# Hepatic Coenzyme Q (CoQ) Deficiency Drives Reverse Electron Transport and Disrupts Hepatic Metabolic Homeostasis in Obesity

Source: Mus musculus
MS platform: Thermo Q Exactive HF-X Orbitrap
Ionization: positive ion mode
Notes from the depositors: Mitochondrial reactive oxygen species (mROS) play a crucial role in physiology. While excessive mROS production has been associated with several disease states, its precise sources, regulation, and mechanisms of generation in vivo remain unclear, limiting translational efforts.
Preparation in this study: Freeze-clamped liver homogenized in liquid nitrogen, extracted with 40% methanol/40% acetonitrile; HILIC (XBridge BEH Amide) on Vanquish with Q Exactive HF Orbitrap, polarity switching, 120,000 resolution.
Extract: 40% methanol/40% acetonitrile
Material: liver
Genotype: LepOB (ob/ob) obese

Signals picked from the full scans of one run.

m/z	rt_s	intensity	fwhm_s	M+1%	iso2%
99.971	929	3.8e4	43	-	-
215.949	929	3.4e4	21	-	-
157.029	929	2.9e4	31	-	-
378.960	929	2.7e4	21	-	-
281.921	929	2.1e4	80	-	-
80.989	929	2.0e4	27	-	-
170.925	929	1.7e4	90	-	-
454.946	929	1.6e4	10	-	-
143.118	929	1.6e4	46	-	-
180.150	929	1.6e4	44	-	-
404.834	929	1.5e4	40	-	-
142.998	929	1.5e4	27	-	-
106.958	929	1.4e4	41	-	-
120.983	929	1.4e4	23	-	-
310.132	929	1.4e4	12	-	-
338.968	930	6.3e4	19	-	-
184.046	930	4.2e4	17	-	-
219.018	930	3.8e4	14	-	-
223.097	930	3.8e4	146	-	-
279.942	930	3.8e4	59	-	-
298.936	930	3.0e4	37	-	-
201.018	930	1.9e4	18	-	-
438.915	930	1.7e4	19	-	-
344.985	930	1.6e4	123	-	-
444.932	930	1.4e4	13	-	-
174.113	932	3.4e4	22	-	-
177.958	932	2.8e4	13	-	-
218.984	932	2.3e4	9	-	-
420.970	932	2.2e4	17	-	-
508.003	932	2.1e4	12	-	-
190.107	932	1.8e4	36	-	-
183.102	932	1.8e4	144	-	-
210.080	932	1.7e4	38	-	-
226.180	932	1.7e4	188	-	-
188.092	932	1.7e4	170	-	-
237.979	932	1.6e4	13	-	-
153.074	932	1.6e4	33	-	-
252.144	932	1.6e4	46	-	-
170.081	932	1.5e4	91	-	-
218.934	932	1.4e4	20	-	-
